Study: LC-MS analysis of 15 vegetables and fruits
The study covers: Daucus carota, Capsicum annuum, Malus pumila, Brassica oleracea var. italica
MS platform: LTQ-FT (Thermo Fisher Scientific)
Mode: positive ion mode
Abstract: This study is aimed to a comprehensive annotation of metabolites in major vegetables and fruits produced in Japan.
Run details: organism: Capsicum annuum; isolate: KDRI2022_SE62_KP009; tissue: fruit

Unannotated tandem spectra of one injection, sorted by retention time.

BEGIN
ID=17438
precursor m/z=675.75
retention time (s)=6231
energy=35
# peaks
(615.51,100)
(657.53,87)
(639.34,50)
(658.55,42)
(675.61,41)
(626.62,37)
(587.62,34)
(545.15,33)
(601.30,30)
(568.33,29)
(617.64,29)
(515.25,26)
(502.22,25)
(324.85,23)
(622.50,22)
(647.76,21)
(633.60,20)
(483.18,19)
END

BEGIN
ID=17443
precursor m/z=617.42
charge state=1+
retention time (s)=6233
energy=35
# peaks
(601.22,100)
(583.35,17)
(539.40,13)
(255.21,13)
(501.26,13)
(538.34,12)
(221.18,11)
(559.56,10)
(588.07,10)
(434.60,10)
(223.30,10)
(602.67,9)
(268.99,9)
(433.59,9)
(429.35,8)
(399.90,8)
(487.21,8)
(371.05,8)
END

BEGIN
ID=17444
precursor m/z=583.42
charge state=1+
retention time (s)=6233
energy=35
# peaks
(565.50,100)
(564.88,37)
(533.40,33)
(551.25,29)
(537.31,28)
(509.42,27)
(547.30,23)
(519.44,20)
(461.20,15)
(263.15,15)
(491.11,15)
(283.16,13)
(527.54,11)
(552.07,10)
(259.30,10)
(329.10,10)
(269.09,10)
(220.94,9)
END

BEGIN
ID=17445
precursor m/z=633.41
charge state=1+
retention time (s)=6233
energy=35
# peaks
(615.46,100)
(597.61,26)
(614.33,17)
(575.04,16)
(428.88,14)
(547.36,13)
(213.22,12)
(289.41,11)
(587.45,11)
(221.11,10)
(571.53,10)
(437.28,10)
(291.30,9)
(203.25,9)
(560.27,9)
(409.18,8)
(248.29,8)
(328.50,8)
END

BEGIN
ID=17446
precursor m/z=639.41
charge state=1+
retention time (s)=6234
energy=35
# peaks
(581.45,100)
(547.35,17)
(533.46,13)
(621.27,13)
(441.28,5)
(475.31,5)
(489.38,5)
(589.44,4)
(389.39,4)
(608.20,2)
(611.84,2)
(565.45,2)
(462.58,2)
(590.59,2)
(523.24,2)
(622.29,2)
(375.17,1)
(371.21,1)
END

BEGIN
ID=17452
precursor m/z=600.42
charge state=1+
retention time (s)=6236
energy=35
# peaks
(582.52,100)
(221.07,72)
(581.58,53)
(520.30,53)
(508.41,47)
(209.12,26)
(507.46,25)
(352.39,24)
(247.14,19)
(222.17,19)
(325.26,18)
(420.40,18)
(550.36,17)
(376.89,15)
(237.09,14)
(391.39,14)
(432.53,14)
(286.21,14)
END

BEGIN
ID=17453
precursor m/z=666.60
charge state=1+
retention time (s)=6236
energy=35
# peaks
(617.48,100)
(648.50,81)
(635.20,53)
(599.47,49)
(603.37,46)
(647.84,46)
(634.48,38)
(616.80,37)
(649.55,20)
(620.95,19)
(585.30,18)
(339.17,17)
(580.65,14)
(560.42,14)
(543.41,14)
(608.35,14)
(359.44,13)
(555.58,13)
END

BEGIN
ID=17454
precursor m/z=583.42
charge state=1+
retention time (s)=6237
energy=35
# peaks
(565.50,100)
(509.45,53)
(564.54,28)
(515.40,23)
(533.24,20)
(263.30,19)
(223.19,17)
(491.47,17)
(277.29,16)
(286.98,16)
(551.16,14)
(534.30,13)
(283.19,13)
(527.47,13)
(373.28,13)
(537.44,12)
(547.63,12)
(409.23,12)
END

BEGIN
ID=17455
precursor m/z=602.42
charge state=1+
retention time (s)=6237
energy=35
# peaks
(584.24,100)
(535.00,41)
(539.19,29)
(569.81,27)
(552.86,27)
(292.23,22)
(569.00,19)
(269.27,19)
(342.15,19)
(556.36,18)
(327.30,18)
(425.45,17)
(509.66,17)
(510.49,16)
(407.29,16)
(518.47,15)
(207.20,15)
(221.16,13)
END

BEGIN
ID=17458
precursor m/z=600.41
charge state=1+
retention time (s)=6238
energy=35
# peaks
(582.45,100)
(520.37,58)
(221.08,54)
(508.47,54)
(581.54,36)
(507.50,31)
(352.28,29)
(564.50,22)
(365.42,21)
(420.45,19)
(237.24,18)
(391.39,18)
(287.23,17)
(490.41,17)
(223.25,16)
(445.40,16)
(432.40,16)
(261.04,16)
END

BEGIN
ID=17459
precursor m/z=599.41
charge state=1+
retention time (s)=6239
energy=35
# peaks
(581.37,100)
(507.42,60)
(221.12,34)
(431.37,26)
(391.26,22)
(563.39,17)
(419.36,16)
(223.20,14)
(299.26,13)
(387.38,12)
(543.37,10)
(365.48,10)
(377.22,10)
(209.17,9)
(441.36,8)
(413.38,8)
(247.09,8)
(251.19,7)
END

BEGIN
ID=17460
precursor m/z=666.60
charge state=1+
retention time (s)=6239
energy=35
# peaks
(647.88,100)
(648.71,93)
(599.44,63)
(603.64,61)
(634.36,58)
(617.54,43)
(616.81,41)
(635.31,36)
(630.93,35)
(621.20,31)
(620.14,29)
(585.46,26)
(649.70,24)
(254.71,17)
(309.55,16)
(415.29,16)
(443.35,15)
(577.95,15)
END

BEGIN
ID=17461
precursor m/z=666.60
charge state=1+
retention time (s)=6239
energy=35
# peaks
(649.65,100)
(635.58,77)
(648.45,57)
(401.33,56)
(600.53,45)
(609.39,44)
(387.16,42)
(546.92,41)
(618.37,38)
(633.90,36)
(604.48,35)
(534.93,31)
(298.31,27)
(337.34,24)
(621.72,24)
(493.17,23)
(531.80,23)
(335.17,23)
END

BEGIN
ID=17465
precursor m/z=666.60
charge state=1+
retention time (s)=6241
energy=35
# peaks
(648.22,100)
(617.49,55)
(635.42,54)
(599.55,46)
(634.58,34)
(649.13,25)
(603.40,15)
(554.40,13)
(606.43,12)
(476.25,12)
(438.20,11)
(581.30,11)
(379.39,10)
(311.44,10)
(605.58,10)
(622.46,9)
(386.21,9)
(517.86,9)
END

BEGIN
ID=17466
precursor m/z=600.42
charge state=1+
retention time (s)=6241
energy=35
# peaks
(582.37,100)
(221.11,62)
(520.45,52)
(508.32,49)
(581.41,40)
(352.27,39)
(299.12,27)
(507.31,25)
(222.16,19)
(209.16,19)
(392.34,18)
(325.21,17)
(583.21,16)
(564.56,16)
(432.42,15)
(431.41,15)
(365.22,15)
(401.37,15)
END

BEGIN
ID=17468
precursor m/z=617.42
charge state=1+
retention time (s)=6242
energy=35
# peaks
(599.50,100)
(309.38,30)
(335.41,28)
(525.53,14)
(581.40,13)
(221.28,13)
(351.49,11)
(557.40,11)
(289.15,11)
(310.37,11)
(465.07,10)
(559.57,9)
(536.98,9)
(571.16,9)
(583.21,8)
(336.36,8)
(361.11,7)
(537.93,7)
END

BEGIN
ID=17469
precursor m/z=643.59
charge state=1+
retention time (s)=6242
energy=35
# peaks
(335.36,100)
(336.44,24)
(625.47,19)
(299.11,8)
(585.85,7)
(372.15,6)
(594.78,6)
(440.98,5)
(337.55,5)
(481.52,4)
(626.67,4)
(558.63,4)
(607.24,4)
(506.19,4)
(308.19,4)
(495.31,4)
(315.38,3)
(293.10,3)
END

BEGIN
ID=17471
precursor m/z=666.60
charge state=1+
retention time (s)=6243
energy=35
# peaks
(636.35,100)
(617.77,88)
(649.61,79)
(635.45,66)
(600.37,48)
(648.95,47)
(499.33,40)
(631.38,39)
(377.21,37)
(519.04,36)
(632.43,30)
(308.76,29)
(563.27,29)
(647.37,26)
(596.20,25)
(611.58,25)
(535.65,24)
(597.51,24)
END

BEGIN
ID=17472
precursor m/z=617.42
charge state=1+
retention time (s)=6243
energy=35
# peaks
(599.44,100)
(309.40,40)
(525.39,25)
(335.31,15)
(557.55,12)
(581.38,12)
(559.76,10)
(568.55,9)
(282.36,9)
(325.30,9)
(467.24,8)
(598.44,8)
(489.38,8)
(237.12,8)
(300.50,8)
(391.27,8)
(310.38,8)
(538.43,7)
END

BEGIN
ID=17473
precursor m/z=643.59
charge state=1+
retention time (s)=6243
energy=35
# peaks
(335.39,100)
(336.39,25)
(625.38,7)
(576.58,6)
(594.32,6)
(563.37,6)
(371.11,5)
(371.99,5)
(581.46,3)
(355.60,3)
(308.49,3)
(585.55,3)
(626.16,3)
(329.65,3)
(643.60,3)
(369.23,3)
(451.47,3)
(597.51,2)
END

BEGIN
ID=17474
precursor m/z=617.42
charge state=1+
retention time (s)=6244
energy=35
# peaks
(600.54,100)
(582.24,26)
(599.62,24)
(559.54,20)
(538.49,19)
(574.70,19)
(526.59,17)
(309.16,15)
(310.22,15)
(569.35,14)
(336.46,14)
(301.21,13)
(427.66,12)
(247.24,12)
(327.35,12)
(297.17,12)
(291.19,12)
(568.53,11)
END

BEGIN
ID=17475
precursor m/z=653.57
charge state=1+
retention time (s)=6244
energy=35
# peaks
(383.28,100)
(384.39,35)
(401.25,24)
(201.03,21)
(636.54,18)
(333.20,17)
(355.00,17)
(622.75,16)
(215.14,16)
(341.32,14)
(605.22,14)
(299.16,12)
(402.22,12)
(219.02,12)
(573.21,11)
(389.75,11)
(587.28,11)
(635.76,11)
END

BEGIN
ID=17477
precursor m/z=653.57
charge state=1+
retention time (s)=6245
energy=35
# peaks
(383.34,100)
(635.28,43)
(200.99,25)
(401.23,24)
(333.18,19)
(190.90,18)
(215.01,17)
(635.97,16)
(355.18,13)
(389.31,12)
(232.97,12)
(187.13,11)
(604.60,10)
(608.43,10)
(369.12,9)
(621.55,8)
(285.14,8)
(219.06,8)
END

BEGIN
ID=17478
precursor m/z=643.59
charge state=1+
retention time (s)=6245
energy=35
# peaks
(335.45,100)
(625.41,33)
(336.53,32)
(334.80,20)
(308.55,18)
(585.33,17)
(594.41,13)
(372.15,10)
(527.65,9)
(612.34,9)
(607.28,9)
(355.87,8)
(555.54,7)
(443.16,7)
(643.47,7)
(394.42,6)
(310.28,6)
(454.25,6)
END

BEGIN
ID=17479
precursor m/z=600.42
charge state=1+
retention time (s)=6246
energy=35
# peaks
(584.44,100)
(510.21,79)
(225.08,57)
(492.36,46)
(583.73,37)
(566.36,31)
(585.34,28)
(233.22,27)
(514.76,23)
(271.95,23)
(209.20,22)
(570.58,22)
(558.37,21)
(553.10,20)
(364.33,20)
(351.63,20)
(299.34,18)
(206.99,18)
END

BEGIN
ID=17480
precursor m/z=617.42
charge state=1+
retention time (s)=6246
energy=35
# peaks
(600.53,100)
(599.62,47)
(327.19,21)
(315.16,15)
(530.34,14)
(572.51,14)
(310.41,14)
(526.36,13)
(339.23,12)
(321.30,11)
(491.28,11)
(362.19,11)
(309.34,11)
(582.54,11)
(447.60,10)
(335.22,10)
(352.38,10)
(385.18,9)
END

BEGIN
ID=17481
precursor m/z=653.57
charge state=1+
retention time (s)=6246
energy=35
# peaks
(383.29,100)
(384.30,47)
(605.35,38)
(401.23,23)
(635.93,22)
(218.91,22)
(201.02,22)
(604.50,20)
(587.50,19)
(215.03,16)
(622.55,16)
(389.51,15)
(369.21,14)
(623.39,14)
(636.68,13)
(355.39,13)
(373.48,13)
(229.06,12)
END

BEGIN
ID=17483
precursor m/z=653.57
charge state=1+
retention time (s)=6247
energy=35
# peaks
(383.32,100)
(635.57,42)
(634.91,36)
(400.94,32)
(355.25,17)
(373.25,14)
(406.78,13)
(604.58,13)
(369.04,12)
(233.09,12)
(333.30,11)
(371.08,11)
(350.81,11)
(389.30,10)
(603.34,9)
(618.03,9)
(200.97,9)
(621.33,9)
END

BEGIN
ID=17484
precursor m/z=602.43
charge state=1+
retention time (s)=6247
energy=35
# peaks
(584.54,100)
(225.14,61)
(510.29,58)
(351.34,43)
(583.93,33)
(492.43,32)
(233.19,25)
(553.12,23)
(271.97,22)
(197.10,20)
(209.05,19)
(336.69,16)
(459.26,15)
(311.28,15)
(221.28,14)
(535.30,14)
(181.31,13)
(551.32,12)
END

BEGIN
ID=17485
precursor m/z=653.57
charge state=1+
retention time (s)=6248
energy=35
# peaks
(383.27,100)
(605.25,54)
(384.38,38)
(201.09,35)
(355.25,35)
(623.32,31)
(636.65,28)
(587.31,23)
(401.20,19)
(215.15,18)
(369.26,17)
(333.32,16)
(356.34,16)
(389.36,16)
(637.57,14)
(573.22,12)
(281.16,11)
(402.42,11)
END
